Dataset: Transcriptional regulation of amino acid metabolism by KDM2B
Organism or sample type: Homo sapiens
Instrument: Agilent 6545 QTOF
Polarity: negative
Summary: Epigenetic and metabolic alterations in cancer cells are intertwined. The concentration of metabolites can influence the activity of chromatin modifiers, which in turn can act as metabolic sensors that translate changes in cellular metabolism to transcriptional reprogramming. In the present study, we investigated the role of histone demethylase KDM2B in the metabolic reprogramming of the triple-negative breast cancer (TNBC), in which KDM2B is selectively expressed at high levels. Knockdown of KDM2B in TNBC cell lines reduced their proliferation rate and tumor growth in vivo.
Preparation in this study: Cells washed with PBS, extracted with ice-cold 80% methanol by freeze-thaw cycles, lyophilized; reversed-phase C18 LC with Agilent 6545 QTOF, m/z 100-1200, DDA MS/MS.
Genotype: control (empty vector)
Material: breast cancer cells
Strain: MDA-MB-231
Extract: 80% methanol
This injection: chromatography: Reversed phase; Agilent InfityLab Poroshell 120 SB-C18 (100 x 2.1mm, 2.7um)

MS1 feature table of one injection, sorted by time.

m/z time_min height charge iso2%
233.1544 0.09 7.5e4 1 -
163.0046 0.12 4.4e4 - -
117.0179 0.17 9.1e4 - -
219.0311 0.52 4.8e4 - -
117.0179 0.55 1.1e5 - -
151.0601 0.59 3.8e4 - -
162.9852 0.65 5.9e4 - -
182.8957 0.71 5.0e4 - -
136.9084 0.73 6.5e4 - -
146.9373 0.75 3.7e5 - -
180.8987 0.75 1.4e5 - -
192.9280 0.75 7.6e4 - -
123.9450 0.75 5.5e4 - -
102.9474 0.76 5.9e4 - -
207.8360 0.77 2.2e5 - -
135.0287 0.78 2.6e5 - -
197.0656 0.86 4.4e4 - -
103.0386 0.91 6.0e4 - -
409.2666 0.93 6.0e4 1 -
178.9768 0.94 2.7e5 - -
626.2652 0.94 9.9e4 1 -
174.0444 0.94 7.8e4 - -
222.9842 0.94 5.4e4 - -
342.1795 0.94 4.9e4 1 28
644.2754 0.95 2.3e5 1 -
352.2093 0.95 1.5e5 1 -
634.2458 0.95 4.4e4 1 40
166.9232 0.98 1.3e5 - -
138.9197 0.98 1.1e5 1 79
122.9507 0.98 6.3e4 - -
152.9431 0.99 6.5e4 - -
210.9492 0.99 5.6e4 - -
259.0477 0.99 3.9e4 - -
516.8975 1.00 3.1e5 1 51
278.9072 1.00 2.8e5 1 43
418.8951 1.00 2.7e5 1 -
500.9165 1.00 2.6e5 - -
302.9692 1.00 2.4e5 1 -
275.9568 1.00 2.4e5 - -
304.9141 1.00 2.4e5 - -
146.9601 1.00 1.8e5 - -
502.9171 1.00 1.8e5 1 -
376.9099 1.00 1.7e5 1 63
501.9212 1.00 1.7e5 - -
234.9769 1.00 1.6e5 - -
312.9032 1.00 1.4e5 - -
532.8753 1.00 1.3e5 1 35
154.9316 1.00 1.2e5 - -
392.8874 1.00 1.2e5 - -
276.9537 1.00 1.2e5 - -
318.9463 1.00 1.2e5 - -
178.9479 1.00 1.1e5 - -
314.8997 1.00 1.1e5 1 62
332.9797 1.00 9.8e4 1 -
474.9218 1.00 9.3e4 - -
200.9186 1.00 8.6e4 - -
390.9340 1.00 8.6e4 - -
186.9724 1.00 8.4e4 - -
394.8846 1.00 7.8e4 - -
202.9176 1.00 7.3e4 - -
322.9411 1.00 7.2e4 1 26
163.0409 1.00 6.8e4 - -
488.9010 1.00 6.5e4 1 -
292.9295 1.00 6.4e4 - -
252.9009 1.00 5.1e4 - -
306.9085 1.00 5.0e4 - -
434.8665 1.00 5.0e4 - -
320.8865 1.00 4.9e4 - -
328.8801 1.00 4.2e4 - -
244.9634 1.01 2.4e5 1 32
180.8607 1.01 8.6e4 - -
156.9285 1.01 7.3e4 - -
342.9429 1.02 3.4e5 - -
470.9038 1.02 3.1e5 - -
324.9637 1.03 2.3e5 - -
606.8782 1.03 1.6e5 - -
680.8829 1.04 3.6e5 - -
748.8723 1.04 3.1e5 - -
442.8942 1.04 2.5e5 - -
392.9519 1.04 2.2e5 - -
374.9066 1.04 2.1e5 - -
696.8606 1.04 1.5e5 - -
240.9937 1.04 1.5e5 - -
394.8909 1.04 1.1e5 - -
718.8550 1.06 3.9e5 1 19
786.8415 1.06 3.0e5 1 17
906.8408 1.06 2.8e5 - -
816.8604 1.06 1.9e5 - -
510.8815 1.06 1.9e5 - -
376.9692 1.06 1.9e5 - -
736.8733 1.06 1.8e5 - -
444.9567 1.06 1.8e5 - -
854.8275 1.06 1.8e5 - -
884.8468 1.06 1.7e5 - -
804.8595 1.06 1.6e5 - -
578.8702 1.06 1.5e5 - -
512.9439 1.06 1.5e5 - -
744.8592 1.06 1.4e5 1 -
922.8169 1.06 1.4e5 - -
974.8267 1.06 1.3e5 - -
710.8670 1.06 1.0e5 - -
685.8649 1.06 9.9e4 - -
236.9599 1.06 9.9e4 - -
753.8519 1.06 8.5e4 - -
952.8319 1.06 7.9e4 - -
779.8547 1.06 7.7e4 - -
623.3930 1.07 3.6e5 - -
917.8383 1.07 3.4e5 - -
789.8521 1.07 3.2e5 - -
721.8630 1.07 3.1e5 - -
827.3571 1.07 3.1e5 - -
687.8700 1.07 3.0e5 - -
857.8393 1.07 2.9e5 - -
823.8461 1.07 2.2e5 - -
705.8856 1.07 1.3e5 - -
646.8577 1.07 1.2e5 - -
128.9583 1.08 3.3e5 - -
308.9801 1.08 2.2e5 - -
196.9463 1.08 1.3e5 - -
134.9421 1.11 3.2e5 - -
148.9487 1.11 1.0e5 - -
381.7630 1.12 2.4e5 - -
250.8428 1.12 1.4e5 - -
260.8908 1.12 9.6e4 - -
497.6797 1.14 3.0e5 - -
438.7229 1.14 2.2e5 - -
585.6160 1.14 2.2e5 - -
505.6669 1.14 2.1e5 - -
477.6859 1.14 1.7e5 - -
308.8014 1.14 1.4e5 - -
643.5740 1.15 1.1e5 - -
673.5522 1.16 9.4e4 - -
140.9169 1.17 1.6e5 - -
437.7143 1.17 1.1e5 - -
296.8011 1.18 3.6e5 - -
166.8597 1.18 3.4e5 - -
622.5905 1.18 3.4e5 - -
379.7422 1.18 3.3e5 - -
472.6945 1.18 3.3e5 - -
804.4523 1.18 3.0e5 - -
523.6320 1.18 2.7e5 - -
686.5385 1.18 2.7e5 - -
802.4562 1.18 2.6e5 - -
603.5812 1.18 2.4e5 - -
589.5740 1.18 2.4e5 - -
688.5361 1.18 2.2e5 - -
378.7439 1.18 1.7e5 - -
760.4908 1.18 1.6e5 - -
118.9293 1.18 1.5e5 - -
728.4838 1.18 1.5e5 1 -
762.4866 1.18 1.4e5 - -
627.5351 1.18 1.4e5 - -
664.5405 1.18 1.2e5 - -
548.6407 1.18 9.2e4 - -
678.5055 1.19 3.9e5 - -
642.5770 1.19 3.8e5 - -
604.5830 1.19 3.7e5 - -
616.5523 1.19 3.7e5 1 -
573.6042 1.19 3.6e5 - -
542.6311 1.19 3.6e5 - -
624.5871 1.19 3.4e5 - -
380.7410 1.19 3.4e5 - -
546.6239 1.19 3.3e5 - -
455.6897 1.19 3.2e5 - -
798.4162 1.19 3.2e5 - -
581.5916 1.19 3.2e5 - -
513.6467 1.19 3.2e5 - -
812.3944 1.19 3.2e5 - -
545.6231 1.19 3.1e5 - -
575.6004 1.19 3.1e5 - -
552.6120 1.19 3.0e5 - -
414.7357 1.19 3.0e5 - -
494.6523 1.19 3.0e5 - -
660.5482 1.19 3.0e5 - -
702.5353 1.19 2.9e5 - -
704.5329 1.19 2.8e5 - -
778.4587 1.19 2.7e5 - -
808.4002 1.19 2.7e5 - -
680.5016 1.19 2.6e5 - -
492.6548 1.19 2.6e5 - -
718.5056 1.19 2.6e5 - -
551.6122 1.19 2.6e5 - -
521.6349 1.19 2.6e5 - -
493.6547 1.19 2.5e5 - -
662.5445 1.19 2.5e5 - -
692.4827 1.19 2.4e5 - -
609.5713 1.19 2.4e5 - -
814.3902 1.19 2.4e5 - -
367.7523 1.19 2.3e5 - -
610.5698 1.19 2.2e5 - -
600.5936 1.19 2.2e5 - -
719.4946 1.19 2.2e5 - -
583.5890 1.19 2.2e5 - -
495.6521 1.19 2.1e5 - -
405.7170 1.19 2.1e5 - -
790.4295 1.19 2.1e5 - -
689.5198 1.19 2.0e5 - -
550.6143 1.19 2.0e5 - -
238.8628 1.19 1.9e5 - -
684.5421 1.19 1.8e5 - -
694.4801 1.19 1.8e5 - -
463.6751 1.19 1.8e5 - -
700.5351 1.19 1.8e5 - -
661.5384 1.19 1.7e5 - -
672.5539 1.19 1.5e5 - -
612.5676 1.19 1.5e5 - -
786.4397 1.19 1.4e5 - -
597.5592 1.19 1.4e5 - -
424.7185 1.19 1.3e5 - -
639.5479 1.19 1.3e5 - -
531.6140 1.19 1.2e5 - -
691.5159 1.19 1.2e5 - -
671.5274 1.19 1.2e5 - -
599.5542 1.19 1.1e5 - -
571.6068 1.19 1.1e5 - -
641.5454 1.19 1.1e5 - -
358.7074 1.19 9.5e4 - -
758.4924 1.19 7.7e4 - -
761.4845 1.19 7.3e4 - -
369.7496 1.20 3.8e5 - -
580.5603 1.20 3.0e5 - -
368.7503 1.20 2.8e5 - -
426.7143 1.20 2.7e5 - -
517.6421 1.20 2.5e5 - -
638.5678 1.20 2.5e5 - -
154.0611 1.20 2.3e5 - -
473.6536 1.20 2.3e5 - -
494.8114 1.20 2.2e5 - -
555.6398 1.20 2.2e5 - -
517.7767 1.20 2.1e5 - -
483.6706 1.20 1.7e5 - -
594.6029 1.20 1.4e5 - -
372.7688 1.20 9.2e4 - -
333.9528 1.22 3.6e5 - -
183.9620 1.22 3.4e5 - -
391.9118 1.22 3.4e5 - -
436.8519 1.22 3.0e5 - -
451.8674 1.22 2.8e5 - -
457.8219 1.22 2.8e5 - -
239.9245 1.22 2.7e5 - -
579.7774 1.22 2.6e5 - -
116.9272 1.22 2.3e5 - -
299.8802 1.22 2.2e5 - -
492.8135 1.22 1.4e5 - -
453.9119 1.23 3.8e5 - -
183.0349 1.23 3.8e5 - -
335.9500 1.23 3.7e5 - -
380.9381 1.23 3.4e5 - -
414.7834 1.23 3.3e5 - -
277.9911 1.23 3.1e5 - -
521.8179 1.23 3.0e5 - -
397.9503 1.23 3.0e5 - -
455.9088 1.23 3.0e5 - -
441.8780 1.23 2.6e5 - -
297.8830 1.23 2.5e5 - -
332.9476 1.23 2.4e5 - -
439.8810 1.23 2.3e5 - -
641.7769 1.23 2.3e5 - -
359.8844 1.23 2.1e5 - -
350.0313 1.23 2.0e5 - -
513.8675 1.23 1.9e5 - -
189.9877 1.23 1.8e5 - -
499.8366 1.23 1.8e5 - -
440.8940 1.23 1.7e5 - -
176.0085 1.23 1.7e5 - -
214.0480 1.23 1.5e5 - -
382.9347 1.23 1.5e5 - -
352.0276 1.23 1.4e5 - -
131.0449 1.23 1.3e5 - -
175.0236 1.23 1.2e5 - -
409.9867 1.23 9.7e4 - -
179.0551 1.24 3.8e5 - -
325.9604 1.24 3.7e5 - -
378.0124 1.24 3.5e5 - -
337.9948 1.24 3.3e5 - -
347.9426 1.24 3.3e5 - -
286.0600 1.24 3.1e5 - -
230.8577 1.24 3.1e5 - -
294.0693 1.24 2.9e5 - -
342.8748 1.24 2.6e5 - -
585.8640 1.24 2.5e5 - -
525.8599 1.24 2.5e5 - -
316.0126 1.24 2.5e5 - -
373.9705 1.24 2.1e5 - -
457.9542 1.24 2.1e5 - -
632.7186 1.24 2.0e5 - -
362.9979 1.24 1.8e5 - -
251.9891 1.24 1.8e5 - -
430.8223 1.24 1.8e5 - -
412.0311 1.24 1.7e5 - -
189.0340 1.24 1.7e5 - -
373.0396 1.24 1.7e5 - -
163.0237 1.24 1.6e5 - -
395.0967 1.24 1.6e5 - -
476.7835 1.24 1.5e5 - -
399.9953 1.24 1.5e5 - -
156.0057 1.24 1.4e5 - -
110.0000 1.24 1.3e5 - -
467.9012 1.24 1.3e5 - -
469.9892 1.24 1.2e5 - -
322.0825 1.24 1.1e5 - -
420.7832 1.24 1.1e5 - -
426.7810 1.24 9.5e4 - -
555.9312 1.24 9.1e4 - -
229.0115 1.24 7.6e4 - -
572.7634 1.25 3.8e5 - -
527.9046 1.25 3.7e5 - -
138.9134 1.25 3.6e5 - -
232.9020 1.25 3.5e5 - -
563.8814 1.25 3.2e5 - -
501.8809 1.25 2.9e5 - -
354.0723 1.25 2.9e5 - -
625.8828 1.25 2.8e5 - -
256.8761 1.25 2.7e5 - -
172.8982 1.25 2.6e5 - -
350.8166 1.25 2.6e5 - -
454.9504 1.25 2.6e5 - -
492.8236 1.25 2.5e5 - -
171.0053 1.25 2.5e5 - -
221.9834 1.25 2.4e5 - -
242.0796 1.25 2.4e5 - -
574.7604 1.25 2.4e5 - -
435.9720 1.25 2.3e5 - -
603.8998 1.25 2.2e5 - -
421.9401 1.25 2.2e5 - -
541.8988 1.25 2.1e5 - -
503.8787 1.25 2.0e5 - -
316.9098 1.25 2.0e5 - -
281.9783 1.25 2.0e5 - -
516.9505 1.25 1.9e5 - -
497.9716 1.25 1.8e5 - -
692.7223 1.25 1.6e5 - -
643.8224 1.25 1.6e5 - -
306.9683 1.25 1.6e5 - -
647.8640 1.25 1.5e5 - -
537.8568 1.25 1.5e5 - -
539.8551 1.25 1.4e5 - -
705.8232 1.25 1.4e5 - -
159.0055 1.25 1.3e5 - -
190.9039 1.25 1.3e5 - -
374.8608 1.25 1.2e5 - -
621.8404 1.25 1.2e5 - -
645.8186 1.25 1.2e5 - -
284.9159 1.25 1.2e5 - -
574.9106 1.25 1.2e5 - -
656.7461 1.25 1.1e5 - -
452.0491 1.25 1.1e5 - -
258.8732 1.25 1.0e5 - -
173.0210 1.25 8.4e4 - -
372.8636 1.26 3.5e5 - -
674.7821 1.26 3.3e5 - -
343.0911 1.26 3.1e5 - -
197.0216 1.26 3.0e5 - -
634.7647 1.26 2.8e5 - -
516.8023 1.26 2.7e5 - -
225.0611 1.26 2.7e5 - -
652.8006 1.26 2.7e5 - -
696.7638 1.26 2.6e5 - -
247.0567 1.26 2.3e5 - -
474.7868 1.26 1.7e5 - -
405.0912 1.26 1.7e5 - -
218.9319 1.26 1.7e5 - -
468.7784 1.26 1.6e5 - -
512.9084 1.26 1.4e5 - -
470.7752 1.26 1.1e5 - -
257.8107 1.26 9.8e4 - -
259.8079 1.26 9.5e4 - -
272.0003 1.26 7.2e4 - -
586.6928 1.26 6.9e4 - -
925.9331 1.26 5.5e4 - -
406.0752 1.27 3.6e5 - -
263.0171 1.27 3.6e5 - -
630.7229 1.27 2.7e5 - -
428.0579 1.27 2.2e5 - -
536.7872 1.27 1.8e5 - -
304.9442 1.27 1.5e5 - -
824.0105 1.27 1.5e5 - -
478.8284 1.27 1.2e5 - -
542.4523 1.27 1.0e5 - -
548.0168 1.27 1.0e5 - -
358.0078 1.27 9.0e4 - -
326.9268 1.27 8.4e4 - -
596.7440 1.27 7.7e4 - -
706.9888 1.27 6.7e4 - -
377.0855 1.28 2.0e5 - -
122.9742 1.28 1.6e5 - -
845.9951 1.28 1.4e5 - -
318.8766 1.28 1.1e5 - -
521.9693 1.28 1.0e5 - -
526.0344 1.28 9.3e4 - -
168.8351 1.28 9.2e4 - -
524.6930 1.28 9.0e4 - -
486.0170 1.28 8.6e4 - -
543.9515 1.28 8.6e4 - -
88.0389 1.30 3.5e5 - -
233.0777 1.30 2.9e5 - -
166.0378 1.30 2.8e5 - -
867.9740 1.30 1.2e5 - -
463.9154 1.30 8.5e4 - -
424.0167 1.30 6.9e4 - -
